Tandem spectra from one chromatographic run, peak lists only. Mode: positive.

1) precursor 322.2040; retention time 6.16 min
strong (>30%): 290.210
medium (5-30%): 100.110 107.083 121.101 143.090 145.092 161.132 164.100 165.029 179.117 179.139 192.147 194.133 223.062 223.132 232.102 234.060 257.037 277.193 290.226 295.137 304.138

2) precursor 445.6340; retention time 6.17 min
strong (>30%): 112.113 114.088 114.094 149.024 155.140 196.173 207.067 210.148 219.110 251.094 259.150 290.195
medium (5-30%): 83.088 166.128 189.053 227.187 245.202 266.213 284.257 307.119 328.278 405.288

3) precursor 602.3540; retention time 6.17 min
strong (>30%): 99.044 99.049 99.088 133.084 133.091 149.023 161.083 173.098 177.122 187.130 319.141 345.104 391.228 391.247 408.651 425.760 444.860 526.446 549.229 585.352
medium (5-30%): 447.077 521.186

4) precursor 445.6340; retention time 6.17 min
strong (>30%): 114.093
medium (5-30%): 79.058 100.109 112.114 126.959 143.071 143.122 149.020 177.145 207.064 210.151 222.106 228.158 229.183 247.142 265.109 277.232 310.263 352.790 375.239 428.211 428.283

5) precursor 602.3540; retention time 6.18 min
strong (>30%): 99.048 117.060 133.088 143.106 207.068 249.134 347.211 585.334 602.356
medium (5-30%): 89.053 89.061 99.040 99.080 113.098 143.071 161.086 205.111 277.178 347.221 391.236 408.247 563.296

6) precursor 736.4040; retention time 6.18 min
strong (>30%): 736.411
weak (<5%): 121.089 405.222 480.109 534.445 590.029 605.174 713.383 718.419 727.027

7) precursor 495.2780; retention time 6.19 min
strong (>30%): 81.071 89.062 93.074 114.091 133.085 144.079 177.113 232.111 317.215 346.082 389.673 481.840
medium (5-30%): 102.066 102.072 133.093 166.091 205.089 208.061 265.107 278.692 386.199 414.130

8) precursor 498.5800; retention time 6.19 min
strong (>30%): 99.014 112.112 113.095 149.024 155.039 166.055 177.110 202.096 207.071 207.082 211.056 211.163 235.096 253.068 265.104 305.196 320.211 328.157 406.113 424.178 480.271 480.303

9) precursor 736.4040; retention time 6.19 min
strong (>30%): 736.412
weak (<5%): 607.332 676.610

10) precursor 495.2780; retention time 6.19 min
strong (>30%): 80.055 89.058 133.086 133.092 144.074 149.031 149.067 162.098 177.113 265.110 314.070 314.109 324.206 360.222 363.684 375.196 408.115 435.233 457.223 470.423 481.913 486.813

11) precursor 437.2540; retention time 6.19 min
strong (>30%): 112.113 308.226
medium (5-30%): 135.127 149.027 157.929 208.123 208.139 220.177 251.093 261.203 293.230 326.232 329.167 347.121 355.206 356.192 393.270 393.297 394.283 409.294 410.285 419.254

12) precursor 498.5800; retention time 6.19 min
strong (>30%): 149.027 157.051 192.053 207.065 246.128 251.184 289.116 293.232 351.214 352.250 353.246 370.268 383.087 424.297 437.246 481.238 482.220 489.732
medium (5-30%): 81.070 153.093 180.180 323.158

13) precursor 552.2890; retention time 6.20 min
strong (>30%): 112.112 139.083 228.182 314.099 409.249 453.211 492.168 522.297
medium (5-30%): 265.107 320.204 393.178 400.659 418.224 453.108

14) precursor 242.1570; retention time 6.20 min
strong (>30%): 199.138 212.145 213.153 227.166
medium (5-30%): 91.058 103.055 141.072 158.097 170.103 171.104 172.117 184.106 185.113 186.131 200.141 200.151 213.166 214.163 226.153 226.163 227.176 240.178

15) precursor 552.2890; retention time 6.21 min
strong (>30%): 135.079 207.061 235.149 286.188 335.239 345.075 453.117 491.272 492.159

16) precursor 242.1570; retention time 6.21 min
strong (>30%): 199.136
medium (5-30%): 105.074 170.096 171.119 184.115 185.130 198.129 200.144 212.144 213.146 213.157 214.155 226.156 227.168 228.161
weak (<5%): 91.054 93.069 109.102 115.057 153.063 156.100 160.073

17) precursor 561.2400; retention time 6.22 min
strong (>30%): 207.068
medium (5-30%): 149.023 149.029 163.109 193.089 210.149 234.125 234.156 243.181 250.137 294.196 295.219 324.758 341.242 355.208 372.152 375.306 389.302 416.147 418.150 440.880 461.190

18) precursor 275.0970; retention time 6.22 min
strong (>30%): 91.055 105.034 105.071 111.083 143.086 183.119
medium (5-30%): 105.040 115.058 117.037 129.071 131.087 141.073 145.029 155.093 157.097 159.077 159.089 168.101 178.079 179.090 211.111 211.127

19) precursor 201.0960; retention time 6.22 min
strong (>30%): 91.055 91.062 95.087 106.041 117.071 117.077 128.070 129.068 131.048 143.086 145.097 155.083 172.090 201.095
medium (5-30%): 105.039 105.070 115.051 128.059 132.055 144.096 183.112 183.125

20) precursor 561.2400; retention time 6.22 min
strong (>30%): 149.029 184.075 207.067 265.113 543.319
medium (5-30%): 149.018 151.088 208.068 220.184 241.158 250.128 258.203 269.185 294.064 295.223 375.786 411.740 441.138 488.894 489.894 521.283 543.217

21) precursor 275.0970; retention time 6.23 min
strong (>30%): 91.055 105.033 110.068 230.093
medium (5-30%): 105.071 115.052 117.069 131.085 143.085 155.084 155.091 159.121 173.118 179.093 181.064 183.113 183.123 206.093 211.114 231.102 232.111 258.226

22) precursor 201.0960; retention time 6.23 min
strong (>30%): 77.039 91.055 95.091 115.053 128.056 129.070 130.073 131.085 142.079 157.107 171.079
medium (5-30%): 77.035 79.054 103.054 105.035 117.065 119.960 128.070 129.059 133.110 141.079 187.048

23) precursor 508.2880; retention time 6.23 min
strong (>30%): 121.067 133.085
medium (5-30%): 89.060 89.069 93.075 112.121 119.061 147.079 147.088 157.059 165.091 165.102 177.109 192.096 193.124 207.067 209.115 265.116 340.209 353.246 397.727 437.789

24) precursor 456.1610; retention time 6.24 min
strong (>30%): 149.025 215.092
medium (5-30%): 157.051 207.067 265.110
weak (<5%): 216.095

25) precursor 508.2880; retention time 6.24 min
strong (>30%): 89.058 121.062 121.070 133.088 165.093
medium (5-30%): 87.048 91.055 112.110 121.077 145.027 193.123 209.115 265.109 271.150 286.196 319.072 343.133 369.133 400.252 407.206 491.307 508.286

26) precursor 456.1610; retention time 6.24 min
strong (>30%): 149.024 215.092
medium (5-30%): 157.051 207.066 216.100 265.108
weak (<5%): 438.342

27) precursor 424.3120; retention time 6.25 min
strong (>30%): 112.111 215.107
medium (5-30%): 149.028 160.043 208.081 210.181 210.203 214.119 281.213 295.226 380.276
weak (<5%): 113.113 149.021 175.116 216.106 266.111 407.336

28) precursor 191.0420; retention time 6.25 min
strong (>30%): 151.057 151.063 164.064
medium (5-30%): 91.055 107.057 150.046 151.050 163.056 165.077 189.056

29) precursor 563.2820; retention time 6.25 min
strong (>30%): 207.065
medium (5-30%): 112.123 149.020 149.029 188.110 207.075 265.114 277.105 311.214 416.310 419.175 454.878 471.232 520.210 532.809 546.286
weak (<5%): 133.071 133.090 157.055 239.134 545.255 545.286

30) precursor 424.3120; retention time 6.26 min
strong (>30%): 112.113 215.107
medium (5-30%): 210.179 210.190 380.279
weak (<5%): 149.033 406.333

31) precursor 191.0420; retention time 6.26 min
strong (>30%): 151.055 163.053 164.062
medium (5-30%): 145.078 150.047 163.062 165.064 165.075

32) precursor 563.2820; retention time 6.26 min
strong (>30%): 207.067
medium (5-30%): 89.068 112.117 149.016 149.026 188.151 265.103 371.188
weak (<5%): 215.102 229.050 238.125 256.106 292.189 313.227 349.230 447.217 545.242

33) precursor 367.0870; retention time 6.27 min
strong (>30%): 105.035 159.012 176.093 258.150 267.123 267.145 285.152 285.165 285.177 327.147
medium (5-30%): 95.017 96.085 97.105 119.087 152.115 181.088 203.079 215.094 243.094 257.118 268.159 350.237

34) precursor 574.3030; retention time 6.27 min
strong (>30%): 207.067 534.736
medium (5-30%): 112.111 133.095 149.024 194.121 215.097 249.116 261.085 268.221 341.248 367.169 408.313 412.220 458.283 492.169 502.380 546.321 548.298 565.426

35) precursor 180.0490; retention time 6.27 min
strong (>30%): 152.063 153.072
medium (5-30%): 127.057 151.055 151.062 165.068 165.078
weak (<5%): 98.965

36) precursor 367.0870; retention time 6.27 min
strong (>30%): 113.127 203.082 258.149 285.161
medium (5-30%): 114.095 149.022 149.029 160.046 167.014 172.081 173.165 203.153 207.058 221.056 239.114 268.144 285.197 286.161 293.222 294.134 303.193 349.292

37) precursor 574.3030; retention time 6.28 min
strong (>30%): 165.093 207.076 247.175 265.111 273.098 281.139 324.219 353.216 405.141 420.255 440.339 459.244 475.287 481.393 510.914 540.219 557.333 566.422
medium (5-30%): 112.112 402.831 496.387 534.123

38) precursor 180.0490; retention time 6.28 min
strong (>30%): 151.060 152.058 152.066 153.071 165.071
medium (5-30%): 56.969 68.045 80.977 93.073 98.955 98.964 103.058 115.047 121.028 127.058 139.085 151.050 153.064 161.035 166.057 166.081 178.062

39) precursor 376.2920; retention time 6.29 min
strong (>30%): 112.116 358.312
medium (5-30%): 119.094 135.118 138.129 148.123 157.107 159.088 168.139 173.139 185.139 205.114 215.116 223.118 241.190 276.231 289.151 335.189 340.301 358.337 359.315 363.255

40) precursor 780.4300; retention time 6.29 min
strong (>30%): 780.440
weak (<5%): 133.085 313.191 351.172 447.739 453.110 476.102 542.023 542.250 557.264 581.283 630.030 633.319 690.203 758.418 778.819

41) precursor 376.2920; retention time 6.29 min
strong (>30%): 149.024 358.310 358.328
medium (5-30%): 112.112 112.119 118.077 123.008 132.088 138.133 147.123 168.141 172.137 197.057 197.106 204.977 213.133 241.201 266.128 277.115 277.186 287.143 295.196

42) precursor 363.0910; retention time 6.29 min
strong (>30%): 96.082 121.027 129.070 129.082 149.023 157.056 176.024 203.185 204.982 205.103 206.096 221.148 251.100 277.080
medium (5-30%): 131.034 151.051 154.026 160.020 161.133 191.100 197.136 304.173

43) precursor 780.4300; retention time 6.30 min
strong (>30%): 780.438
weak (<5%): 207.071 229.035 321.738 329.248 349.172 430.526 448.659 451.192 469.079 487.244 532.270 545.139 569.763 672.227 691.337 710.277 731.324 751.186 759.885 763.068 770.144

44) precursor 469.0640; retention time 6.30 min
strong (>30%): 114.093 149.028 204.984 265.115
medium (5-30%): 100.111 100.118 110.107 115.011 140.086 196.171 207.059 207.072 213.207 220.183 228.164 228.175 266.214 268.217 340.271 366.152 397.310 451.182

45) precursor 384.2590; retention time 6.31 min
strong (>30%): 112.113 159.013 171.117 243.174 284.202 302.215
medium (5-30%): 83.088 95.096 107.087 142.119 149.104 157.102 183.122 193.165 199.151 225.168 227.185 245.186 246.203 273.195 366.189 366.294

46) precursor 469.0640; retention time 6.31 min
strong (>30%): 114.092 149.029 204.986 263.028 265.113
medium (5-30%): 114.086 115.008 149.018 166.123 196.167 207.061 210.159 213.196 263.038 266.209 296.120 378.306 387.207 388.165 397.308 398.309 423.227

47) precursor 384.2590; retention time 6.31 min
strong (>30%): 112.111 142.121 159.015 225.160 243.170 245.186 284.198 302.121 302.220 384.255
medium (5-30%): 97.020 106.044 108.055 133.106 159.008 161.103 183.124 225.172 284.207 285.194 285.207 343.082

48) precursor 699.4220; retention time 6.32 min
strong (>30%): 369.194
medium (5-30%): 370.200

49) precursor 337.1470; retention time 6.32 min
strong (>30%): 179.127 219.155 251.095 301.237
medium (5-30%): 55.019 155.109 161.063 177.111 179.072 179.109 179.139 187.155 193.132 205.155 219.170 220.166 237.030 302.243 305.179 319.245 319.267 320.169

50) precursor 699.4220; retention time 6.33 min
strong (>30%): 369.194
medium (5-30%): 370.199

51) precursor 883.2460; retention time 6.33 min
strong (>30%): 453.113
medium (5-30%): 454.117 697.182

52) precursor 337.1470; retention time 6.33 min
strong (>30%): 179.125 219.159 301.241 319.249
medium (5-30%): 80.053 100.113 122.101 135.079 140.039 155.109 163.110 177.112 191.159 192.107 206.931 212.177 220.166 251.099 265.106 283.234 301.230 302.239

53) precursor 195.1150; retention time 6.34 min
strong (>30%): 77.040 79.056 82.052 91.055 95.087 97.038 117.074 165.069
medium (5-30%): 55.056 81.071 82.066 92.059 105.072 115.054 116.064 117.061 117.067 123.039 152.065 153.099 166.073 181.088

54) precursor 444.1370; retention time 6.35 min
strong (>30%): 273.075 345.058
medium (5-30%): 247.060 278.134 346.061
weak (<5%): 171.007 220.094 274.087 278.152

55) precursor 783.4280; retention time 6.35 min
strong (>30%): 783.434
weak (<5%): 149.032 207.067 265.116 326.222 353.001 395.228 411.044 412.219 460.108 559.056 617.092 657.673

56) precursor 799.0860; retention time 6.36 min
strong (>30%): 207.065 781.084 799.096
medium (5-30%): 149.027 208.068 427.010 575.028 633.071 782.092

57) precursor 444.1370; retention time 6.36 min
strong (>30%): 273.074 345.059
medium (5-30%): 112.116 247.057 278.135 278.149 279.142 346.056 346.069

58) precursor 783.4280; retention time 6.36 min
strong (>30%): 783.433
medium (5-30%): 411.047
weak (<5%): 117.080 133.089 149.025 177.116 204.985 207.070 265.103 352.996 392.201 411.029 412.044 412.209 420.212 458.664 534.835 559.069 570.717 577.069 588.783 711.398

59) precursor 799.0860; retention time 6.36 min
strong (>30%): 207.066 781.080 799.095
medium (5-30%): 149.025 208.067 427.012 633.071

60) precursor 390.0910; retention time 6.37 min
strong (>30%): 149.023 207.066
medium (5-30%): 297.040 355.081
weak (<5%): 150.030 208.069

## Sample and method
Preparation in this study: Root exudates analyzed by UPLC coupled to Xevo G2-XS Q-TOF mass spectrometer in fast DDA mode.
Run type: pooled QC
Project: CoverCrop RootExudates LCMS/MS DDA
Tags: cover crops
